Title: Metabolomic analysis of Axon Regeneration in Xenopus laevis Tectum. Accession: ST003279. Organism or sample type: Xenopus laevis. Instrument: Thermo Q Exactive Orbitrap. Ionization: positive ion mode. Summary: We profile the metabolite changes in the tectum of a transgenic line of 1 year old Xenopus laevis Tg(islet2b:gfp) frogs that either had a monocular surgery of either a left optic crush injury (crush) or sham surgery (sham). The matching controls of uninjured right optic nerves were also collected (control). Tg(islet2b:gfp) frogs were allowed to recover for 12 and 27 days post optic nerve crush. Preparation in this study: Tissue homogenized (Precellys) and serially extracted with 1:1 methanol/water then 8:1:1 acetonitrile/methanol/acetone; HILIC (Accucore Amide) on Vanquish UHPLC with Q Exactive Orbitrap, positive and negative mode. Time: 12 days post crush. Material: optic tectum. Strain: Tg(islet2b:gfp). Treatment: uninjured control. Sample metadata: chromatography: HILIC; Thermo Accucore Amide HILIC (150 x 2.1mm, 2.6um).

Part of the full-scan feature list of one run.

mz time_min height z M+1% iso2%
88.112 2.52 1.4e7 - - -
146.117 2.52 1.3e7 - - -
105.110 2.52 1.1e7 - - -
279.092 2.52 8.7e6 1 21 -
300.325 2.52 6.7e6 1 25 -
113.107 2.52 5.5e6 1 6 -
167.154 2.52 5.4e6 1 11 -
318.291 2.52 4.9e6 1 20 27
346.309 2.52 4.7e6 1 20 -
87.100 2.52 4.3e6 - - -
95.061 2.52 4.2e6 - - -
118.123 2.52 4.2e6 - - -
344.227 2.52 3.8e6 1 14 -
388.253 2.52 3.8e6 1 19 -
324.150 2.52 3.6e6 1 22 -
203.175 2.52 3.6e6 1 11 -
282.315 2.52 3.5e6 1 20 -
100.112 2.52 3.3e6 - - -
300.201 2.52 3.3e6 1 12 -
352.181 2.52 3.3e6 1 24 -
87.092 2.52 3.2e6 - - -
125.107 2.52 3.2e6 1 10 -
233.200 2.52 3.0e6 - - -
368.424 2.52 2.9e6 1 26 -
342.336 2.52 2.9e6 1 24 -
326.377 2.52 2.9e6 1 20 -
205.079 2.52 2.8e6 - - -
532.383 2.52 2.7e6 1 31 -
263.088 2.52 2.5e6 1 19 -
298.346 2.52 2.5e6 - - -
305.156 2.52 2.5e6 - - -
75.100 2.52 2.5e6 - - -
576.409 2.52 2.4e6 - - -
432.279 2.52 2.4e6 - - -
81.045 2.52 2.4e6 - - -
228.268 2.52 2.4e6 - - -
69.045 2.52 2.3e6 - - -
620.435 2.52 2.3e6 - - -
610.370 2.52 2.0e6 1 27 -
365.156 2.52 2.0e6 - - -
353.144 2.52 2.0e6 - - -
488.356 2.52 2.0e6 1 24 -
476.305 2.52 1.9e6 - - -
314.304 2.52 1.8e6 - - -
137.065 2.52 1.8e6 - - -
141.138 2.52 1.8e6 - - -
340.320 2.52 1.7e6 - - -
348.325 2.52 1.7e6 1 34 -
318.278 2.52 1.7e6 1 24 -
566.344 2.52 1.6e6 1 35 25
139.123 2.52 1.6e6 - - -
132.102 2.52 1.5e6 - - -
520.331 2.52 1.5e6 1 17 -
312.361 2.52 1.5e6 1 22 -
270.315 2.52 1.5e6 - - -
362.246 2.52 1.5e6 1 25 -
130.159 2.52 1.5e6 - - -
321.130 2.52 1.5e6 - - -
313.320 2.52 1.5e6 - - -
340.393 2.52 1.4e6 - - -
261.130 2.52 1.4e6 - - -
641.364 2.52 1.4e6 - - -
374.340 2.52 1.4e6 1 24 -
654.396 2.52 1.4e6 1 42 -
84.064 2.52 1.4e6 - - -
664.461 2.52 1.4e6 1 34 -
336.236 2.52 1.4e6 - - -
116.107 2.52 1.4e6 - - -
285.289 2.52 1.4e6 - - -
368.351 2.52 1.3e6 - - -
177.088 2.54 2.5e6 - - -
284.330 2.61 2.6e8 1 20 2
104.107 2.61 2.0e8 1 5 -
332.330 2.61 6.5e7 1 27 3
74.097 2.61 5.5e7 1 4 -
102.091 2.61 4.3e7 1 5 -
83.061 2.61 3.6e7 1 4 -
304.299 2.61 3.3e7 1 22 -
337.239 2.61 2.8e7 1 9 -
137.045 2.61 2.4e7 1 6 -
256.299 2.61 2.1e7 1 19 -
316.211 2.61 1.6e7 1 17 -
360.361 2.61 1.6e7 1 27 -
298.309 2.61 1.6e7 1 22 -
279.092 2.61 1.1e7 1 18 -
146.117 2.61 1.0e7 - - -
88.112 2.61 1.0e7 1 6 -
79.990 2.61 9.9e6 - - -
300.325 2.61 7.6e6 1 23 -
182.103 2.61 7.0e6 - - -
87.092 2.61 6.3e6 1 5 -
154.072 2.61 5.2e6 - - -
113.107 2.61 5.2e6 - - -
318.291 2.61 5.2e6 1 22 33
272.257 2.61 4.9e6 1 15 -
167.154 2.61 4.7e6 - - -
95.061 2.61 4.7e6 - - -
346.309 2.61 4.6e6 - - -
100.112 2.61 4.4e6 - - -
344.227 2.61 4.2e6 - - -
118.123 2.61 4.2e6 - - -
178.072 2.61 4.0e6 - - -
324.150 2.61 3.9e6 - - -
300.201 2.61 3.8e6 1 12 -
282.315 2.61 3.7e6 1 26 -
205.079 2.61 3.5e6 1 15 -
203.175 2.61 3.4e6 - - -
342.336 2.61 3.2e6 - - -
228.268 2.61 3.1e6 1 17 -
388.253 2.61 2.9e6 - - -
298.346 2.61 2.9e6 1 22 -
125.107 2.61 2.9e6 - - -
233.200 2.61 2.9e6 1 18 -
368.424 2.61 2.7e6 - - -
81.045 2.61 2.6e6 - - -
305.156 2.61 2.6e6 - - -
576.409 2.61 2.6e6 1 39 -
263.088 2.61 2.5e6 - - -
532.383 2.61 2.5e6 1 27 -
620.435 2.61 2.4e6 1 40 -
326.377 2.61 2.4e6 - - -
69.045 2.61 2.4e6 - - -
352.181 2.61 2.3e6 - - -
348.325 2.61 2.3e6 - - -
314.304 2.61 2.3e6 1 17 -
476.305 2.61 2.1e6 1 27 -
141.138 2.61 2.1e6 - - -
566.343 2.61 2.0e6 - - -
836.519 2.61 1.9e6 1 61 14
313.320 2.61 1.9e6 - - -
123.079 2.61 1.9e6 1 14 -
318.278 2.61 1.9e6 - - -
272.099 2.61 1.9e6 1 18 -
121.016 2.61 1.9e6 - - -
212.149 2.61 1.9e6 - - -
610.370 2.61 1.9e6 1 35 30
340.320 2.61 1.8e6 - - -
488.356 2.61 1.8e6 - - -
270.315 2.61 1.8e6 - - -
321.130 2.61 1.8e6 - - -
664.461 2.61 1.7e6 - - -
368.351 2.61 1.7e6 - - -
312.361 2.61 1.6e6 - - -
365.156 2.61 1.6e6 - - -
597.338 2.61 1.6e6 - - -
132.102 2.61 1.5e6 - - -
217.104 2.61 1.5e6 - - -
349.182 2.61 1.5e6 - - -
522.318 2.61 1.5e6 1 36 -
242.283 2.61 1.4e6 1 24 -
641.364 2.61 1.4e6 1 33 -
453.208 2.61 1.4e6 - - -
299.305 2.61 1.4e6 - - -
409.182 2.61 1.4e6 - - -
444.331 2.61 1.4e6 - - -
654.396 2.61 1.3e6 - - -
336.236 2.61 1.3e6 - - -
284.330 2.72 1.8e8 1 20 2
137.045 2.72 6.2e7 1 5 -
332.330 2.72 4.1e7 1 23 3
83.061 2.72 2.7e7 - - -
74.097 2.72 2.6e7 1 4 -
304.299 2.72 2.3e7 1 22 2
102.091 2.72 2.0e7 1 5 -
256.299 2.72 1.5e7 1 17 -
136.061 2.72 1.5e7 1 6 -
337.239 2.72 1.3e7 1 9 -
298.309 2.72 1.2e7 1 19 -
182.103 2.72 1.2e7 1 7 -
146.117 2.72 1.0e7 - - -
105.042 2.72 9.7e6 - - -
178.072 2.72 9.3e6 1 10 -
316.211 2.72 9.3e6 1 17 -
360.361 2.72 9.0e6 1 29 4
279.092 2.72 7.8e6 1 23 -
300.325 2.72 5.7e6 1 17 -
105.110 2.72 5.0e6 - - -
113.107 2.72 4.9e6 - - -
88.112 2.72 4.7e6 - - -
79.990 2.72 4.1e6 - - -
159.027 2.72 4.0e6 - - -
118.123 2.72 3.9e6 - - -
318.291 2.72 3.9e6 1 21 28
175.001 2.72 3.7e6 - - -
167.154 2.72 3.5e6 - - -
272.257 2.72 3.4e6 1 17 -
100.112 2.72 3.2e6 1 7 -
87.092 2.72 3.1e6 - - -
346.309 2.72 3.1e6 1 20 -
282.315 2.72 3.0e6 - - -
344.227 2.72 2.7e6 - - -
205.079 2.72 2.6e6 - - -
233.200 2.72 2.5e6 1 15 -
342.335 2.72 2.5e6 1 27 -
203.175 2.72 2.5e6 - - -
272.099 2.72 2.3e6 1 17 -
300.201 2.72 2.3e6 - - -
125.107 2.72 2.3e6 - - -
324.150 2.72 2.2e6 1 22 -
388.253 2.72 2.1e6 1 16 -
228.268 2.72 2.1e6 - - -
118.086 2.72 2.1e6 - - -
836.519 2.72 2.0e6 1 55 28
273.083 2.72 1.9e6 - - -
200.054 2.72 1.8e6 - - -
326.377 2.72 1.8e6 1 23 -
532.383 2.72 1.8e6 1 28 -
368.424 2.72 1.6e6 - - -
261.130 2.72 1.6e6 - - -
576.408 2.72 1.6e6 1 28 -
340.320 2.72 1.6e6 - - -
432.279 2.72 1.6e6 1 25 -
298.346 2.72 1.6e6 1 20 -
132.102 2.72 1.5e6 - - -
141.138 2.72 1.5e6 - - -
314.304 2.72 1.5e6 - - -
263.088 2.72 1.5e6 - - -
620.435 2.72 1.5e6 1 35 -
217.104 2.72 1.5e6 - - -
318.278 2.72 1.4e6 1 18 -
348.325 2.72 1.4e6 1 25 -
305.156 2.72 1.4e6 - - -
368.351 2.72 1.4e6 1 17 -
273.166 2.72 1.4e6 - - -
139.123 2.72 1.3e6 - - -
81.045 2.79 4.8e6 1 12 2
337.239 2.80 3.3e6 1 10 -
316.211 2.80 2.6e6 - - -
86.097 2.80 2.1e6 - - -
360.361 2.80 2.0e6 - - -
146.117 2.80 1.6e6 - - -
83.061 2.82 1.1e8 - - -
95.061 2.82 9.1e6 - - -
154.072 2.82 7.7e6 - - -
137.045 2.84 4.0e7 1 6 -
83.061 2.86 1.1e8 - - -
82.053 2.86 5.5e6 1 11 12
136.061 2.86 5.2e6 - - -
74.097 2.87 1.2e7 - - -
154.072 2.87 9.7e6 1 7 -
178.072 2.87 6.3e6 - - -
182.103 2.87 5.9e6 1 8 -
836.519 2.87 2.1e6 1 51 30
83.061 2.89 1.2e8 1 4 -
123.079 2.91 5.4e6 1 9 -
83.061 2.93 1.2e8 1 4 -
95.061 2.93 1.2e7 - - -
87.092 2.93 3.6e6 1 6 -
83.061 2.94 1.0e8 1 5 -
230.247 3.00 1.4e6 - - -
95.061 3.03 1.1e7 1 6 -
86.097 3.03 3.0e6 - - -
284.330 3.05 7.4e7 1 20 2
74.097 3.05 1.4e7 1 4 -
332.330 3.05 8.5e6 1 26 3
304.299 3.05 6.1e6 1 21 -
256.299 3.05 5.8e6 1 18 1
182.103 3.05 5.4e6 - - -
279.092 3.05 5.2e6 1 15 1
298.309 3.05 4.3e6 1 21 7
136.061 3.05 3.8e6 - - -
114.066 3.05 3.4e6 1 5 -
130.159 3.05 3.3e6 1 9 -
230.247 3.05 3.1e6 1 12 -
300.325 3.05 2.9e6 1 21 -
318.291 3.05 2.2e6 - - -
324.150 3.05 1.6e6 1 22 -
258.278 3.05 1.5e6 1 19 -
205.079 3.05 1.4e6 - - -
348.209 3.05 1.3e6 1 22 -
83.061 3.07 1.1e8 - - -
125.107 3.07 1.5e6 - - -
114.066 3.08 3.4e6 1 5 -
146.117 3.08 2.4e6 1 7 -
272.185 3.08 1.3e6 1 18 -
81.045 3.10 1.4e7 - - -
95.061 3.10 1.1e7 - - -
123.079 3.10 5.6e6 - - -
83.061 3.12 1.2e8 - - -
82.053 3.12 6.2e6 1 5 -
95.061 3.14 9.7e6 - - -
81.045 3.19 1.3e7 1 5 2
114.066 3.20 2.0e6 - - -
178.072 3.20 2.0e6 - - -
137.045 3.22 1.4e7 - - -
95.061 3.22 1.2e7 - - -
104.107 3.22 4.5e6 1 6 -
86.097 3.22 1.7e6 - - -
284.330 3.24 3.1e7 - - -
878.566 3.24 1.7e6 1 57 18
806.566 3.26 1.9e7 1 51 15
780.551 3.26 8.0e6 1 51 -
782.567 3.26 6.3e6 - - -
832.582 3.26 4.2e6 1 57 -
804.551 3.26 4.0e6 1 52 -
778.535 3.26 1.7e6 1 47 -
834.599 3.26 1.7e6 1 56 -
854.567 3.26 1.5e6 1 58 11
83.061 3.31 1.1e8 - - -
732.551 3.31 2.0e7 1 45 9
760.582 3.31 1.2e7 1 48 13
100.112 3.31 7.1e6 - - -
758.567 3.31 5.0e6 1 49 -
730.535 3.31 3.3e6 1 45 -
783.570 3.31 3.1e6 1 15 -
200.165 3.31 1.7e6 1 7 -
83.061 3.38 1.0e8 - - -
123.079 3.38 5.2e6 - - -
83.061 3.40 9.5e7 - - -
100.112 3.41 8.2e6 - - -
83.061 3.45 9.9e7 - - -
100.112 3.45 1.0e7 - - -
123.079 3.45 5.5e6 - - -
81.045 3.47 1.5e7 - - -
83.061 3.48 1.0e8 - - -
100.112 3.48 1.1e7 - - -
102.128 3.55 2.2e6 - - -
83.061 3.59 1.0e8 - - -
526.291 3.61 1.9e7 1 31 5
100.112 3.61 1.7e7 1 6 -
502.291 3.61 6.2e6 1 28 4
219.148 3.61 2.0e6 1 14 -
248.221 3.61 1.5e6 1 14 -
95.061 3.62 1.2e7 - - -
141.138 3.62 2.4e6 1 11 -
83.061 3.64 1.0e8 - - -
100.112 3.64 1.3e7 1 8 -
123.079 3.66 5.2e6 - - -
500.275 3.71 2.7e6 1 29 6
522.353 3.73 2.4e7 1 29 4
568.337 3.73 1.3e7 1 32 5
301.284 3.73 8.1e6 1 19 1
544.338 3.73 5.7e6 1 31 5
329.315 3.73 4.0e6 1 20 2
542.322 3.73 3.1e6 1 29 -
146.117 3.73 2.1e6 - - -
219.148 3.73 1.7e6 - - -
83.061 3.75 1.0e8 - - -
81.045 3.76 1.4e7 - - -
74.097 3.76 7.2e6 - - -
102.128 3.78 2.5e7 - - -
113.107 3.78 1.4e6 - - -
102.128 3.80 3.2e7 - - -
100.112 3.80 1.3e7 - - -
83.061 3.82 9.4e7 - - -
123.079 3.83 5.2e6 - - -
118.122 3.85 6.6e6 - - -
301.284 3.90 4.8e6 - - -
520.338 3.90 1.5e6 - - -
83.061 3.92 1.0e8 - - -
495.325 3.92 4.6e6 1 15 -
102.128 3.94 3.3e7 1 0 -
81.045 3.94 1.4e7 - - -
95.061 3.94 1.2e7 - - -
74.097 3.94 7.4e6 - - -
118.122 3.94 5.1e6 - - -
83.061 3.96 9.1e7 - - -
102.128 3.97 3.1e7 1 0 -
81.045 3.97 1.3e7 - - -
123.079 3.99 4.9e6 - - -
103.131 3.99 2.2e6 1 3 -
102.128 4.01 3.6e7 1 0 -
496.338 4.01 1.9e7 1 28 4
494.322 4.01 1.9e7 - - -
95.061 4.01 1.1e7 - - -
118.122 4.01 7.7e6 - - -
113.107 4.01 5.0e6 - - -
158.153 4.01 1.8e6 1 10 -
83.061 4.02 9.4e7 - - -
210.133 4.02 1.8e6 - - -
83.061 4.06 1.0e8 - - -
102.128 4.08 2.7e7 - - -
210.133 4.08 5.1e6 - - -
81.045 4.09 1.3e7 - - -
118.123 4.09 9.0e6 - - -
83.061 4.13 9.6e7 - - -
95.061 4.13 1.2e7 - - -
113.107 4.13 7.4e6 - - -
202.179 4.15 1.2e7 1 12 1
74.097 4.15 1.2e7 - - -
284.330 4.15 1.0e7 - - -
111.092 4.15 1.4e6 - - -
100.087 4.15 1.3e6 1 6 -
210.133 4.16 1.2e7 - - -
153.090 4.20 2.3e6 - - -
118.122 4.22 1.2e7 1 7 -
74.097 4.22 9.1e6 - - -
113.107 4.22 8.1e6 1 6 -
570.280 4.22 7.3e6 1 32 5
81.045 4.23 1.4e7 - - -
123.079 4.23 5.1e6 - - -
118.123 4.25 1.1e7 1 7 -
83.061 4.27 8.7e7 - - -
95.061 4.29 1.1e7 - - -
83.061 4.32 8.5e7 - - -
81.045 4.34 1.4e7 - - -
97.040 4.34 3.2e6 - - -
138.066 4.34 1.6e6 - - -
83.061 4.37 8.6e7 - - -
210.133 4.37 2.4e7 1 0 1
